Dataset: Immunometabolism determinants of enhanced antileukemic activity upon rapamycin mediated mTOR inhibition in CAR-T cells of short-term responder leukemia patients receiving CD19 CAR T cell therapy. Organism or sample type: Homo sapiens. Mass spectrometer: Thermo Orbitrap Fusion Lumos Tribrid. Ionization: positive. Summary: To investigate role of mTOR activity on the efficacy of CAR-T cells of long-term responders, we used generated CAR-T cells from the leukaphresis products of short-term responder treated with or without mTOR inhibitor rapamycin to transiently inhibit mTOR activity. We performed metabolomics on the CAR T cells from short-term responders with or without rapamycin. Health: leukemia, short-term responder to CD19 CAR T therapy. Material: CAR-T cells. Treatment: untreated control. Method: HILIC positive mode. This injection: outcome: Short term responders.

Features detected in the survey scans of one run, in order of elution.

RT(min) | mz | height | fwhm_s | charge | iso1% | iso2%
8.65 | 121.966 | 2.7e5 | 4 | - | - | -
8.65 | 446.054 | 1.7e5 | 10 | 1 | 36 | -
8.66 | 105.104 | 1.5e5 | 4 | - | - | -
8.67 | 285.047 | 4.5e5 | 10 | - | - | -
8.67 | 287.044 | 2.7e5 | 11 | - | - | -
8.67 | 283.050 | 2.6e5 | 10 | - | - | -
8.67 | 555.055 | 1.3e5 | 11 | - | - | -
8.68 | 179.041 | 6.7e5 | 10 | - | - | -
8.68 | 336.053 | 2.0e5 | 11 | - | - | -
8.68 | 551.062 | 1.7e5 | 11 | - | - | -
8.68 | 444.057 | 1.4e5 | 11 | - | - | -
8.69 | 711.070 | 1.3e6 | 10 | 1 | 10 | -
8.69 | 177.044 | 7.1e5 | 10 | - | - | -
8.69 | 717.061 | 6.9e5 | 9 | 1 | 8 | 43
8.69 | 709.072 | 6.6e5 | 10 | 1 | 12 | -
8.69 | 338.050 | 5.3e5 | 10 | - | - | -
8.69 | 124.087 | 4.0e5 | 4 | - | - | -
8.69 | 340.047 | 3.7e5 | 12 | - | - | -
8.69 | 552.060 | 2.6e5 | 11 | - | - | -
8.69 | 554.057 | 2.1e5 | 11 | - | - | -
8.69 | 707.076 | 1.9e5 | 7 | - | - | -
8.69 | 342.044 | 1.6e5 | 10 | - | - | -
8.70 | 181.038 | 2.3e5 | 10 | - | - | -
8.70 | 339.049 | 1.6e5 | 10 | - | - | -
8.70 | 499.057 | 1.3e5 | 10 | - | - | -
8.70 | 393.051 | 1.3e5 | 10 | - | - | -
8.72 | 92.037 | 2.1e5 | 4 | - | - | -
8.73 | 122.980 | 1.2e5 | 17 | - | - | -
8.74 | 121.966 | 4.6e5 | 18 | - | - | -
8.74 | 105.954 | 1.9e5 | 18 | - | - | -
8.75 | 86.096 | 6.1e5 | 8 | 1 | 6 | -
8.75 | 119.126 | 2.2e5 | 8 | - | - | -
8.75 | 123.964 | 2.0e5 | 18 | - | - | -
8.77 | 104.111 | 6.4e5 | 5 | - | - | -
8.77 | 95.060 | 2.8e5 | 2 | - | - | -
8.77 | 120.982 | 2.4e5 | 33 | - | - | -
8.78 | 104.112 | 3.8e5 | 5 | - | - | -
8.78 | 75.100 | 2.8e5 | 5 | - | - | -
8.78 | 288.254 | 1.5e5 | 34 | - | - | -
8.79 | 103.955 | 3.5e5 | 29 | - | - | -
8.79 | 137.046 | 2.6e5 | 8 | - | - | -
8.79 | 158.981 | 1.9e5 | 11 | - | - | -
8.79 | 154.086 | 1.4e5 | 6 | - | - | -
8.80 | 95.060 | 3.1e5 | 7 | - | - | -
8.80 | 182.048 | 3.1e5 | 4 | - | - | -
8.80 | 251.070 | 2.3e5 | 8 | - | - | -
8.81 | 125.107 | 7.1e5 | 7 | - | - | -
8.81 | 149.107 | 1.9e5 | 4 | - | - | -
8.81 | 392.246 | 1.5e5 | 56 | - | - | -
8.81 | 261.078 | 1.5e5 | 22 | - | - | -
8.82 | 124.087 | 8.4e5 | 11 | - | - | -
8.82 | 252.020 | 6.5e5 | 66 | - | - | -
8.82 | 156.984 | 5.1e5 | 10 | - | - | -
8.82 | 247.167 | 3.5e5 | 11 | 1 | 17 | -
8.82 | 118.086 | 3.3e5 | 6 | - | - | -
8.82 | 122.096 | 2.7e5 | 21 | - | - | -
8.82 | 210.993 | 2.6e5 | 66 | - | - | -
8.82 | 120.081 | 1.7e5 | 24 | - | - | -
8.82 | 196.144 | 1.4e5 | 9 | - | - | -
8.82 | 168.961 | 1.2e5 | 8 | - | - | -
8.83 | 170.129 | 4.0e5 | 28 | 1 | 10 | -
8.83 | 156.113 | 2.3e5 | 30 | - | - | -
8.83 | 88.076 | 2.1e5 | 35 | - | - | -
8.84 | 106.086 | 6.8e5 | 11 | 1 | 5 | -
8.84 | 152.071 | 2.9e5 | 7 | 1 | 12 | -
8.84 | 105.066 | 1.3e5 | 7 | - | - | -
8.84 | 256.909 | 1.2e5 | 10 | - | - | -
8.85 | 168.113 | 7.1e5 | 11 | 1 | 9 | -
8.85 | 97.076 | 2.6e5 | 35 | - | - | -
8.85 | 89.035 | 2.1e5 | 10 | - | - | -
8.85 | 152.047 | 1.8e5 | 66 | - | - | -
8.87 | 117.113 | 8.0e5 | 2 | - | - | -
8.87 | 81.045 | 6.6e5 | 7 | - | - | -
8.89 | 216.028 | 1.3e5 | 7 | - | - | -
8.90 | 117.114 | 8.7e5 | 22 | - | - | -
8.90 | 153.090 | 5.0e5 | 20 | 1 | 6 | 32
8.93 | 104.107 | 1.3e6 | 7 | - | - | -
8.93 | 119.126 | 3.8e5 | 2 | - | - | -
8.93 | 92.037 | 2.6e5 | 14 | - | - | -
8.94 | 130.159 | 3.4e5 | 11 | - | - | -
8.94 | 95.060 | 2.7e5 | 4 | - | - | -
8.95 | 81.045 | 6.2e5 | 7 | - | - | -
8.95 | 124.087 | 4.7e5 | 3 | - | - | -
8.95 | 129.102 | 3.0e5 | 13 | - | - | -
8.96 | 100.112 | 3.9e5 | 3 | - | - | -
8.96 | 134.118 | 1.5e5 | 5 | - | - | -
8.97 | 235.238 | 9.7e5 | 5 | 1 | 15 | -
8.98 | 92.037 | 2.6e5 | 12 | - | - | -
8.99 | 100.112 | 4.4e5 | 12 | 1 | 7 | -
8.99 | 139.123 | 2.0e5 | 58 | - | - | -
9.00 | 89.035 | 3.8e5 | 9 | - | - | -
9.03 | 112.051 | 1.4e5 | 4 | - | - | -
9.05 | 119.126 | 7.7e5 | 8 | - | - | -
9.06 | 81.045 | 6.1e5 | 7 | - | - | -
9.07 | 122.096 | 2.7e5 | 66 | - | - | -
9.08 | 246.170 | 5.0e5 | 5 | 1 | 12 | -
9.10 | 106.086 | 4.5e5 | 10 | - | - | -
9.10 | 89.035 | 4.1e5 | 2 | - | - | -
9.11 | 118.086 | 9.3e5 | 8 | - | - | -
9.11 | 125.107 | 4.3e5 | 6 | - | - | -
9.12 | 130.159 | 3.4e5 | 5 | - | - | -
9.13 | 106.086 | 5.2e5 | 4 | - | - | -
9.14 | 124.087 | 4.4e5 | 7 | - | - | -
9.15 | 89.035 | 5.1e5 | 5 | - | - | -
9.15 | 125.071 | 2.6e5 | 8 | - | - | -
9.17 | 234.197 | 2.3e5 | 36 | 1 | 19 | -
9.17 | 269.966 | 1.6e5 | 31 | - | - | -
9.18 | 124.087 | 4.9e5 | 24 | - | - | -
9.20 | 92.037 | 2.5e5 | 15 | - | - | -
9.20 | 279.039 | 1.6e5 | 8 | - | - | -
9.21 | 130.159 | 3.3e5 | 5 | - | - | -
9.22 | 100.112 | 3.0e5 | 4 | - | - | -
9.25 | 95.060 | 2.9e5 | 9 | - | - | -
9.28 | 125.107 | 3.7e5 | 9 | - | - | -
9.30 | 100.112 | 2.8e5 | 36 | - | - | -
9.30 | 301.008 | 1.6e5 | 18 | - | - | -
9.31 | 267.968 | 1.8e5 | 29 | - | - | -
9.32 | 95.060 | 3.0e5 | 8 | - | - | -
9.32 | 299.010 | 1.8e5 | 18 | - | - | -
9.33 | 162.009 | 5.9e5 | 28 | - | - | -
9.33 | 164.007 | 2.8e5 | 26 | - | - | -
9.34 | 115.087 | 5.3e5 | 8 | 1 | 9 | -
9.35 | 206.140 | 2.6e5 | 19 | - | - | -
9.35 | 721.506 | 2.5e5 | 65 | - | - | -
9.35 | 207.124 | 2.4e5 | 22 | - | - | -
9.35 | 187.144 | 1.3e5 | 18 | - | - | -
9.36 | 119.126 | 7.6e5 | 20 | - | - | -
9.36 | 262.086 | 1.6e5 | 56 | - | - | -
9.38 | 106.086 | 8.5e5 | 7 | - | - | -
9.39 | 81.045 | 6.3e5 | 21 | - | - | -
9.39 | 233.054 | 2.7e5 | 7 | - | - | -
9.40 | 334.154 | 2.1e5 | 6 | 1 | 16 | -
9.42 | 276.101 | 3.9e5 | 6 | 1 | 14 | -
9.42 | 117.114 | 3.6e5 | 6 | - | - | -
9.43 | 251.070 | 4.1e5 | 12 | 1 | 12 | -
9.45 | 125.107 | 4.3e5 | 5 | - | - | -
9.46 | 158.118 | 8.1e5 | 5 | 1 | 10 | -
9.46 | 95.060 | 2.9e5 | 8 | - | - | -
9.48 | 165.051 | 4.6e5 | 25 | - | - | -
9.49 | 216.028 | 3.0e5 | 18 | - | - | -
9.49 | 175.001 | 2.3e5 | 12 | - | - | -
9.51 | 106.086 | 8.6e5 | 6 | - | - | -
9.51 | 180.979 | 1.4e5 | 10 | - | - | -
9.51 | 141.983 | 1.2e5 | 10 | - | - | -
9.52 | 119.126 | 6.4e5 | 8 | - | - | -
9.52 | 220.181 | 3.0e5 | 41 | - | - | -
9.52 | 218.023 | 1.2e5 | 13 | - | - | -
9.54 | 158.012 | 4.3e5 | 30 | - | - | -
9.54 | 162.907 | 1.4e5 | 13 | - | - | -
9.54 | 280.954 | 1.3e5 | 9 | - | - | -
9.54 | 297.991 | 1.3e5 | 7 | - | - | -
9.54 | 159.970 | 1.2e5 | 13 | - | - | -
9.54 | 154.005 | 1.2e5 | 14 | - | - | -
9.55 | 202.994 | 1.2e5 | 13 | - | - | -
9.58 | 122.087 | 1.3e6 | 2 | - | - | -
9.58 | 258.986 | 1.2e5 | 3 | - | - | -
9.59 | 95.060 | 3.1e5 | 14 | - | - | -
9.60 | 83.060 | 1.4e6 | 11 | - | - | -
9.60 | 249.080 | 2.1e5 | 13 | - | - | -
9.61 | 102.128 | 1.1e6 | 10 | - | - | -
9.61 | 121.080 | 4.1e5 | 7 | - | - | -
9.62 | 150.063 | 1.3e6 | 3 | - | - | -
9.62 | 92.058 | 7.8e5 | 7 | - | - | -
9.62 | 191.090 | 2.5e5 | 7 | - | - | -
9.62 | 211.144 | 2.0e5 | 39 | - | - | -
9.62 | 285.026 | 1.8e5 | 8 | - | - | -
9.62 | 106.073 | 1.7e5 | 7 | - | - | -
9.62 | 310.979 | 1.4e5 | 8 | - | - | -
9.62 | 358.031 | 1.2e5 | 10 | - | - | -
9.63 | 106.086 | 1.2e6 | 9 | - | - | -
9.63 | 120.081 | 1.2e6 | 4 | - | - | -
9.63 | 168.086 | 5.8e5 | 7 | - | - | -
9.63 | 89.035 | 4.7e5 | 4 | - | - | -
9.63 | 395.195 | 4.6e5 | 7 | - | - | -
9.63 | 521.223 | 4.1e5 | 8 | 1 | 45 | -
9.63 | 100.087 | 2.9e5 | 26 | - | - | -
9.63 | 337.143 | 2.9e5 | 29 | - | - | -
9.63 | 431.140 | 2.7e5 | 10 | - | - | -
9.63 | 559.182 | 2.2e5 | 9 | - | - | -
9.63 | 197.128 | 2.2e5 | 52 | - | - | -
9.63 | 422.195 | 2.0e5 | 7 | - | - | -
9.63 | 144.113 | 1.9e5 | 19 | - | - | -
9.63 | 164.128 | 1.8e5 | 6 | - | - | -
9.63 | 722.509 | 1.6e5 | 63 | - | - | -
9.63 | 87.055 | 1.2e5 | 24 | - | - | -
9.63 | 637.127 | 1.2e5 | 7 | - | - | -
9.64 | 132.053 | 1.3e6 | 7 | 1 | 10 | -
9.64 | 108.053 | 1.0e6 | 7 | 1 | 8 | -
9.64 | 211.054 | 8.3e5 | 10 | 1 | 10 | -
9.64 | 122.081 | 7.0e5 | 11 | - | - | -
9.64 | 393.101 | 3.5e5 | 11 | - | - | -
9.64 | 205.046 | 3.2e5 | 7 | - | - | -
9.64 | 391.087 | 3.0e5 | 8 | - | - | -
9.64 | 333.172 | 2.6e5 | 6 | - | - | -
9.64 | 120.076 | 2.4e5 | 6 | - | - | -
9.64 | 555.174 | 2.3e5 | 7 | 1 | 46 | 38
9.64 | 353.086 | 1.8e5 | 5 | - | - | -
9.64 | 91.054 | 1.7e5 | 11 | - | - | -
9.64 | 227.028 | 1.7e5 | 10 | - | - | -
9.64 | 394.086 | 1.3e5 | 5 | - | - | -
9.64 | 79.054 | 1.2e5 | 6 | - | - | -
9.64 | 324.184 | 1.2e5 | 14 | - | - | -
9.65 | 150.063 | 1.2e6 | 5 | 1 | 10 | -
9.65 | 389.092 | 7.1e5 | 8 | - | - | -
9.65 | 145.084 | 5.8e5 | 7 | - | - | -
9.65 | 336.049 | 4.6e5 | 8 | 1 | 27 | -
9.65 | 283.031 | 4.0e5 | 13 | - | - | -
9.65 | 411.074 | 3.8e5 | 10 | 1 | 23 | -
9.65 | 103.050 | 3.3e5 | 6 | - | - | -
9.65 | 394.103 | 1.8e5 | 7 | - | - | -
9.65 | 454.160 | 1.8e5 | 7 | - | - | -
9.65 | 94.073 | 1.6e5 | 8 | - | - | -
9.65 | 103.054 | 1.6e5 | 7 | - | - | -
9.65 | 199.999 | 1.2e5 | 23 | - | - | -
9.66 | 122.068 | 1.8e5 | 7 | - | - | -
9.66 | 471.044 | 1.3e5 | 8 | - | - | -
9.67 | 265.058 | 7.5e5 | 13 | - | - | -
9.67 | 167.076 | 1.9e5 | 6 | - | - | -
9.67 | 167.105 | 1.6e5 | 7 | - | - | -
9.67 | 120.102 | 1.5e5 | 20 | - | - | -
9.67 | 399.118 | 1.4e5 | 8 | - | - | -
9.67 | 132.101 | 3.6e5 | 3 | - | - | -
9.67 | 247.094 | 1.9e5 | 20 | - | - | -
9.67 | 413.069 | 1.7e5 | 9 | - | - | -
9.67 | 390.094 | 1.7e5 | 8 | - | - | -
9.68 | 89.071 | 1.5e5 | 9 | - | - | -
9.69 | 430.161 | 1.6e5 | 14 | - | - | -
9.69 | 144.102 | 1.5e5 | 6 | - | - | -
9.69 | 204.020 | 1.4e5 | 23 | - | - | -
9.69 | 415.163 | 1.4e5 | 9 | - | - | -
9.70 | 250.086 | 2.5e5 | 16 | - | - | -
9.70 | 408.180 | 1.7e5 | 15 | - | - | -
9.70 | 308.139 | 1.6e5 | 9 | - | - | -
9.71 | 152.071 | 2.1e5 | 20 | - | - | -
9.73 | 359.124 | 3.1e5 | 13 | - | - | -
9.73 | 101.071 | 2.8e5 | 28 | - | - | -
9.74 | 86.096 | 1.2e6 | 10 | - | - | -
9.74 | 303.014 | 1.3e5 | 14 | - | - | -
9.75 | 130.159 | 3.9e5 | 33 | - | - | -
9.75 | 287.040 | 2.2e5 | 8 | 1 | 18 | -
9.75 | 140.068 | 1.5e5 | 4 | - | - | -
9.76 | 81.045 | 5.2e5 | 4 | - | - | -
9.76 | 122.081 | 5.0e5 | 2 | - | - | -
9.76 | 88.076 | 2.9e5 | 11 | - | - | -
9.76 | 229.004 | 1.5e5 | 66 | - | - | -
9.77 | 102.128 | 1.1e6 | 5 | - | - | -
9.77 | 125.107 | 6.4e5 | 22 | - | - | -
9.77 | 124.087 | 5.8e5 | 15 | 1 | 9 | -
9.77 | 228.020 | 4.3e5 | 41 | - | - | -
9.77 | 98.071 | 1.7e5 | 22 | - | - | -
9.78 | 102.055 | 2.2e5 | 83 | - | - | -
9.80 | 200.023 | 6.1e5 | 28 | - | - | -
9.80 | 81.045 | 5.9e5 | 11 | - | - | -
9.80 | 284.099 | 5.2e5 | 4 | 1 | 12 | -
9.80 | 101.071 | 4.5e5 | 6 | - | - | -
9.80 | 89.035 | 4.0e5 | 5 | - | - | -
9.80 | 152.057 | 3.8e5 | 5 | - | - | -
9.80 | 306.081 | 2.8e5 | 4 | - | - | -
9.80 | 147.076 | 2.6e5 | 15 | - | - | -
9.81 | 95.060 | 3.1e5 | 19 | - | - | -
9.81 | 162.907 | 2.0e5 | 9 | - | - | -
9.81 | 184.003 | 1.4e5 | 6 | - | - | -
9.82 | 291.062 | 6.5e5 | 6 | 1 | 9 | -
9.82 | 313.044 | 3.7e5 | 6 | - | - | -
9.82 | 88.076 | 2.7e5 | 4 | - | - | -
9.82 | 280.954 | 1.2e5 | 7 | - | - | -
9.83 | 84.911 | 9.2e5 | 2 | - | - | -
9.83 | 122.081 | 5.8e5 | 4 | 1 | 5 | -
9.83 | 130.159 | 4.4e5 | 5 | 1 | 13 | -
9.83 | 241.085 | 2.9e5 | 6 | - | - | -
9.83 | 136.062 | 2.0e5 | 14 | - | - | -
9.83 | 180.979 | 1.8e5 | 7 | - | - | -
9.83 | 217.105 | 1.2e5 | 8 | - | - | -
9.84 | 86.909 | 4.7e5 | 4 | - | - | -
9.84 | 329.018 | 2.5e5 | 3 | - | - | -
9.85 | 100.087 | 3.5e5 | 8 | - | - | -
9.85 | 307.036 | 3.2e5 | 4 | - | - | -
9.85 | 96.922 | 1.3e5 | 3 | - | - | -
9.86 | 344.992 | 3.2e5 | 3 | - | - | -
9.86 | 160.901 | 3.0e5 | 2 | - | - | -
9.87 | 122.071 | 7.6e5 | 3 | - | - | -
9.87 | 277.105 | 2.1e5 | 10 | - | - | -
9.88 | 94.930 | 6.3e5 | 5 | - | - | -
9.88 | 144.048 | 3.2e5 | 4 | - | - | -
9.89 | 243.001 | 1.1e6 | 6 | - | - | -
9.89 | 156.079 | 4.5e5 | 8 | - | - | -
9.89 | 219.947 | 1.7e5 | 6 | - | - | -
9.89 | 245.000 | 1.7e5 | 7 | - | - | -
9.90 | 220.942 | 4.5e5 | 6 | - | - | -
9.90 | 114.893 | 3.6e5 | 14 | - | - | -
9.90 | 340.979 | 2.7e5 | 5 | - | - | -
9.90 | 237.892 | 2.6e5 | 8 | - | - | -
9.90 | 490.883 | 2.4e5 | 6 | - | - | -
9.90 | 335.869 | 2.0e5 | 6 | - | - | -
9.90 | 330.788 | 1.7e5 | 8 | - | - | -
9.90 | 604.779 | 1.5e5 | 5 | - | - | -
9.90 | 433.846 | 1.3e5 | 5 | - | - | -
9.90 | 701.409 | 1.2e5 | 7 | - | - | -
9.90 | 428.765 | 1.2e5 | 6 | - | - | -
9.91 | 532.845 | 1.4e6 | 3 | - | - | -
9.91 | 308.850 | 8.1e5 | 6 | - | - | -
9.91 | 416.856 | 7.7e5 | 3 | - | - | -
9.91 | 290.884 | 7.6e5 | 7 | - | - | -
9.91 | 512.874 | 6.4e5 | 5 | - | - | -
9.91 | 222.900 | 3.5e5 | 5 | - | - | -
9.91 | 470.806 | 3.4e5 | 5 | - | - | -
9.91 | 728.799 | 2.9e5 | 3 | - | - | -
9.91 | 438.955 | 2.7e5 | 5 | - | - | -
9.91 | 410.879 | 2.2e5 | 5 | - | - | -
9.91 | 406.827 | 2.2e5 | 5 | - | - | -
9.91 | 684.788 | 2.1e5 | 3 | - | - | -
9.91 | 375.098 | 2.1e5 | 5 | - | - | -
9.91 | 666.760 | 1.8e5 | 5 | - | - | -
9.91 | 506.801 | 1.6e5 | 6 | - | - | -
9.91 | 588.861 | 1.4e5 | 5 | - | - | -
9.91 | 192.907 | 1.3e5 | 7 | - | - | -
9.91 | 412.876 | 1.2e5 | 5 | - | - | -
9.91 | 112.896 | 1.2e6 | 5 | - | - | -
9.91 | 434.868 | 1.1e6 | 3 | - | - | -
9.91 | 122.924 | 1.0e6 | 4 | - | - | -
9.91 | 514.832 | 9.0e5 | 3 | - | - | -
9.91 | 630.822 | 7.1e5 | 3 | - | - | -
9.91 | 372.829 | 7.0e5 | 6 | - | - | -
9.91 | 822.778 | 6.5e5 | 3 | 1 | 20 | 84
9.91 | 612.809 | 5.4e5 | 3 | - | - | -
9.91 | 610.851 | 4.1e5 | 5 | - | - | -
9.91 | 516.830 | 4.1e5 | 3 | - | - | -
9.91 | 178.287 | 3.9e5 | 3 | - | - | -
9.91 | 310.848 | 3.9e5 | 6 | - | - | -
9.91 | 418.854 | 3.4e5 | 3 | - | - | -
9.91 | 83.223 | 2.7e5 | 3 | - | - | -
9.91 | 83.224 | 2.6e5 | 3 | - | - | -
9.91 | 504.804 | 2.4e5 | 5 | - | - | -
9.91 | 334.869 | 2.3e5 | 3 | - | - | -
9.91 | 374.827 | 2.3e5 | 6 | - | - | -
9.91 | 602.781 | 2.1e5 | 5 | - | - | -
9.91 | 77.926 | 2.0e5 | 3 | - | - | -
9.91 | 124.923 | 1.6e5 | 4 | - | - | -
9.91 | 472.805 | 1.5e5 | 5 | - | - | -
9.91 | 486.838 | 1.4e5 | 6 | - | - | -
9.91 | 192.967 | 1.3e5 | 5 | - | - | -
9.91 | 158.040 | 1.2e5 | 5 | - | - | -
9.92 | 79.990 | 9.3e5 | 5 | - | - | -
9.92 | 140.936 | 8.6e5 | 5 | - | - | -
9.92 | 514.873 | 2.9e5 | 5 | - | - | -
9.92 | 614.808 | 2.8e5 | 3 | - | - | -
9.92 | 292.882 | 2.4e5 | 6 | - | - | -
9.92 | 166.951 | 1.9e5 | 3 | - | - | -
9.92 | 210.012 | 1.8e5 | 5 | - | - | -
9.92 | 206.982 | 1.3e5 | 5 | - | - | -
9.92 | 81.988 | 1.2e5 | 6 | - | - | -
9.93 | 392.906 | 1.1e6 | 6 | - | - | -
9.93 | 156.042 | 9.6e5 | 7 | - | - | -
9.93 | 208.014 | 7.8e5 | 6 | - | - | -
9.93 | 312.902 | 5.0e5 | 6 | - | - | -
9.93 | 416.896 | 4.5e5 | 5 | - | - | -
9.93 | 403.968 | 3.7e5 | 4 | - | - | -
9.93 | 305.991 | 3.1e5 | 5 | - | - | -
9.93 | 298.987 | 2.2e5 | 6 | - | - | -
9.93 | 612.850 | 2.0e5 | 4 | - | - | -
9.93 | 314.898 | 1.9e5 | 7 | - | - | -
9.93 | 394.904 | 1.9e5 | 7 | - | - | -
9.93 | 296.928 | 1.8e5 | 9 | - | - | -
9.93 | 376.931 | 1.4e5 | 13 | - | - | -
9.93 | 147.984 | 1.4e5 | 12 | - | - | -
9.93 | 256.300 | 1.2e5 | 30 | - | - | -
9.94 | 294.930 | 8.5e5 | 9 | - | - | -
9.94 | 94.930 | 7.4e5 | 6 | - | - | -
9.94 | 178.873 | 5.0e5 | 9 | - | - | -
9.94 | 261.031 | 3.9e5 | 6 | - | - | -
9.94 | 178.951 | 1.9e5 | 6 | - | - | -
9.94 | 212.852 | 1.6e5 | 13 | - | - | -
9.95 | 233.079 | 6.0e5 | 9 | - | - | -
9.95 | 189.052 | 2.4e5 | 8 | - | - | -
9.95 | 278.954 | 1.8e5 | 25 | - | - | -
9.95 | 365.920 | 1.3e5 | 8 | - | - | -
9.95 | 234.809 | 1.2e5 | 9 | - | - | -
9.96 | 232.811 | 3.6e5 | 13 | - | - | -
9.96 | 120.966 | 1.4e5 | 10 | - | - | -
9.96 | 484.794 | 1.4e5 | 2 | - | - | -
9.96 | 104.107 | 1.4e5 | 22 | - | - | -
9.96 | 386.817 | 1.3e5 | 3 | - | - | -
9.97 | 132.102 | 6.6e5 | 10 | 1 | 8 | -
9.97 | 223.075 | 4.3e5 | 6 | 1 | 10 | -
9.97 | 196.952 | 2.5e5 | 14 | - | - | -
9.97 | 164.128 | 2.1e5 | 10 | - | - | -
9.97 | 145.108 | 1.2e5 | 5 | - | - | -
9.98 | 265.177 | 2.1e5 | 27 | - | - | -
9.99 | 86.096 | 6.3e5 | 6 | 1 | 6 | -
9.99 | 100.087 | 4.6e5 | 9 | - | - | -
9.99 | 274.910 | 1.2e5 | 5 | - | - | -
10.00 | 130.159 | 4.3e5 | 5 | - | - | -
10.00 | 88.076 | 2.4e5 | 5 | - | - | -
10.00 | 176.139 | 2.0e5 | 12 | - | - | -
10.01 | 139.915 | 3.4e5 | 19 | - | - | -
10.02 | 124.087 | 5.3e5 | 6 | - | - | -
10.04 | 160.901 | 4.7e5 | 11 | - | - | -
10.05 | 94.930 | 3.9e5 | 5 | - | - | -
10.05 | 101.071 | 1.3e5 | 29 | - | - | -
10.06 | 130.159 | 4.5e5 | 5 | - | - | -
